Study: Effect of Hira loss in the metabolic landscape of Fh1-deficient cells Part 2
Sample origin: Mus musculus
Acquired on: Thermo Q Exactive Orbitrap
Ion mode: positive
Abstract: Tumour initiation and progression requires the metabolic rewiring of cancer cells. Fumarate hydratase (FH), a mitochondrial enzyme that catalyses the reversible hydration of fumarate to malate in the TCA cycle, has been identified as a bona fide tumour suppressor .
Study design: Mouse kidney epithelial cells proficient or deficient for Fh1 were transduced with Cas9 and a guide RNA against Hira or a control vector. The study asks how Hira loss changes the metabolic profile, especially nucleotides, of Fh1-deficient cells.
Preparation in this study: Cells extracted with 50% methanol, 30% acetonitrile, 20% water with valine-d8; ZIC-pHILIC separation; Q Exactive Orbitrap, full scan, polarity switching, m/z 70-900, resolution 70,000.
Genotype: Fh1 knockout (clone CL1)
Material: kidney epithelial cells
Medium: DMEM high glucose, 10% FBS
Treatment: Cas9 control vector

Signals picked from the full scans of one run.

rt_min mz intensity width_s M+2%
9.00 180.087 5.5e5 21 -
9.00 171.076 5.0e5 20 -
9.00 263.074 4.6e5 24 -
9.00 105.074 4.2e5 52 -
9.00 257.149 4.0e5 44 -
9.00 174.992 2.5e5 44 -
9.00 467.179 1.9e5 14 -
9.00 279.118 1.6e5 9 -
9.00 138.066 1.6e5 45 -
9.02 134.081 7.4e5 16 -
9.02 212.066 3.8e5 21 -
9.02 160.097 2.6e5 60 -
9.02 445.666 1.8e5 20 -
9.02 172.133 1.4e5 12 -
9.02 306.181 1.2e5 29 -
9.02 198.097 1.2e5 16 -
9.02 145.097 1.1e5 30 -
9.04 126.091 1.7e5 40 -
9.06 382.200 7.3e5 45 -
9.06 344.034 2.4e5 49 -
9.06 252.048 2.0e5 35 -
9.06 375.224 1.9e5 14 -
9.06 190.082 1.3e5 14 -
9.08 106.086 8.2e5 6 -
9.08 344.091 6.3e5 12 -
9.08 74.060 4.6e5 7 -
9.08 146.081 3.2e5 22 -
9.08 129.066 3.0e5 21 -
9.08 212.078 2.6e5 9 -
9.08 369.151 2.1e5 34 -
9.08 472.240 2.1e5 20 -
9.08 307.026 2.0e5 14 -
9.08 252.188 1.2e5 32 -
9.10 86.060 9.0e5 29 -
9.10 446.168 5.6e5 32 -
9.10 193.082 5.0e5 16 -
9.10 257.124 2.5e5 15 -
9.10 212.058 1.6e5 20 -
9.10 170.092 1.6e5 39 -
9.10 506.296 1.5e5 30 -
9.12 148.097 1.2e6 12 -
9.12 275.103 1.0e6 36 -
9.12 216.066 8.1e5 25 -
9.12 88.076 6.1e5 9 -
9.12 339.621 5.5e5 20 -
9.12 596.216 4.1e5 11 -
9.12 234.067 2.8e5 10 -
9.12 146.980 2.6e5 34 -
9.12 386.146 2.2e5 17 -
9.12 383.204 1.6e5 22 -
9.12 404.170 1.5e5 9 -
9.12 335.157 1.4e5 6 -
9.12 187.108 1.3e5 40 -
9.12 327.141 1.3e5 31 -
9.12 202.180 1.3e5 6 -
9.12 171.107 1.2e5 21 -
9.12 329.159 1.2e5 9 -
9.12 226.180 1.2e5 24 -
9.12 215.064 1.2e5 17 -
9.14 194.117 1.2e6 71 -
9.14 414.140 2.2e5 11 -
9.14 122.081 1.4e5 36 -
9.14 109.076 1.3e5 14 -
9.16 385.128 5.3e5 14 -
9.16 447.159 2.8e5 32 -
9.16 212.008 2.7e5 10 -
9.16 405.200 2.5e5 30 -
9.16 391.189 1.2e5 19 -
9.18 193.095 8.1e5 40 -
9.18 212.011 3.7e5 31 -
9.18 259.092 3.4e5 9 -
9.18 98.060 2.3e5 5 -
9.18 492.117 1.5e5 17 -
9.18 115.075 1.2e5 15 -
9.18 521.335 1.2e5 6 -
9.18 439.229 1.2e5 6 -
9.21 168.077 7.3e5 11 -
9.21 246.133 1.7e5 44 -
9.23 446.066 4.1e5 19 -
9.23 286.139 2.0e5 21 -
9.23 537.165 1.4e5 15 -
9.23 340.122 1.3e5 19 -
9.23 307.118 1.3e5 15 -
9.25 213.094 9.1e5 50 -
9.25 136.076 9.0e5 86 -
9.25 120.058 5.2e5 12 -
9.25 448.063 5.0e5 19 -
9.25 157.170 3.8e5 64 -
9.25 390.105 3.3e5 26 -
9.25 208.162 2.6e5 83 -
9.25 279.101 2.4e5 11 -
9.25 422.184 2.2e5 9 -
9.25 410.183 1.9e5 7 -
9.25 359.200 1.8e5 12 -
9.25 112.087 1.8e5 49 -
9.25 262.124 1.7e5 22 -
9.25 89.071 1.6e5 12 -
9.25 130.159 1.5e5 46 -
9.25 189.123 1.4e5 49 -
9.25 115.086 1.1e5 14 -
9.27 79.021 9.8e5 79 -
9.27 331.153 7.8e5 19 -
9.27 228.123 4.1e5 59 -
9.27 466.228 2.7e5 9 -
9.27 276.191 2.6e5 12 -
9.27 235.154 2.5e5 6 -
9.27 198.043 2.0e5 5 -
9.27 283.101 1.9e5 9 -
9.27 103.052 1.7e5 10 -
9.27 129.138 1.6e5 14 -
9.27 400.114 1.6e5 12 -
9.27 329.041 1.4e5 29 -
9.29 308.114 6.4e5 11 -
9.29 212.129 4.9e5 30 -
9.29 143.081 3.8e5 17 -
9.29 98.060 3.8e5 11 -
9.29 212.061 3.4e5 24 -
9.29 176.092 3.4e5 36 -
9.29 380.151 2.9e5 10 -
9.29 219.047 2.7e5 10 -
9.29 212.013 2.7e5 24 -
9.29 383.116 2.1e5 31 -
9.29 421.200 1.9e5 14 -
9.29 215.023 1.8e5 32 -
9.29 155.043 1.8e5 10 -
9.29 406.131 1.6e5 26 -
9.29 289.049 1.4e5 17 -
9.29 189.087 1.4e5 17 -
9.29 94.065 1.4e5 9 -
9.31 133.061 1.2e6 16 -
9.31 358.197 9.7e5 20 -
9.31 212.103 9.4e5 31 -
9.31 244.079 8.0e5 27 -
9.31 84.044 7.9e5 10 -
9.31 215.094 6.5e5 65 -
9.31 502.276 4.9e5 15 -
9.31 260.160 3.6e5 16 -
9.31 522.290 3.6e5 19 -
9.31 149.117 2.8e5 126 -
9.31 281.029 2.1e5 14 -
9.31 300.129 1.2e5 16 -
9.33 391.101 1.3e6 24 -
9.33 261.121 9.9e5 37 -
9.33 120.078 7.1e5 9 -
9.33 212.081 5.7e5 39 -
9.33 120.080 5.6e5 7 -
9.33 233.063 5.5e5 12 -
9.33 212.125 5.1e5 11 -
9.33 212.112 3.5e5 7 -
9.33 330.096 2.2e5 9 -
9.33 136.112 2.0e5 66 -
9.33 221.063 1.9e5 10 -
9.33 100.112 1.7e5 10 -
9.33 191.128 1.6e5 60 -
9.33 472.181 1.4e5 16 -
9.35 602.189 6.4e5 29 -
9.35 125.071 5.2e5 12 -
9.35 97.076 3.9e5 14 -
9.35 81.045 3.8e5 21 -
9.35 212.075 2.4e5 9 -
9.35 97.040 1.8e5 11 -
9.35 505.220 1.7e5 11 -
9.35 450.060 1.5e5 11 -
9.35 76.039 1.3e5 14 -
9.35 402.143 1.2e5 19 -
9.37 282.118 5.7e5 19 -
9.37 488.178 4.3e5 22 -
9.37 116.071 3.2e5 16 -
9.37 234.065 2.9e5 37 -
9.37 162.076 2.9e5 39 -
9.37 168.069 2.4e5 30 -
9.37 394.189 2.1e5 15 -
9.37 215.102 1.7e5 7 -
9.37 127.087 1.7e5 20 -
9.37 108.081 1.5e5 6 -
9.37 256.132 1.4e5 9 -
9.37 474.169 1.3e5 7 -
9.39 114.091 1.3e6 380 -
9.39 446.168 3.7e5 9 -
9.39 236.150 2.7e5 15 -
9.39 304.100 2.6e5 12 -
9.39 142.086 2.5e5 11 -
9.39 213.122 1.9e5 40 -
9.39 251.054 1.8e5 15 -
9.39 163.053 1.7e5 14 -
9.39 87.044 1.4e5 12 -
9.39 424.217 1.3e5 11 -
9.39 474.255 1.2e5 14 -
9.39 276.107 1.2e5 9 -
9.41 236.081 3.0e5 32 -
9.41 439.210 3.0e5 16 -
9.41 546.182 2.8e5 10 -
9.41 234.089 2.7e5 34 -
9.41 601.192 1.8e5 9 -
9.41 274.187 1.6e5 9 -
9.41 212.138 1.6e5 7 -
9.41 212.055 1.4e5 12 -
9.43 88.076 7.3e5 24 -
9.43 378.133 6.9e5 41 -
9.43 98.984 6.5e5 14 -
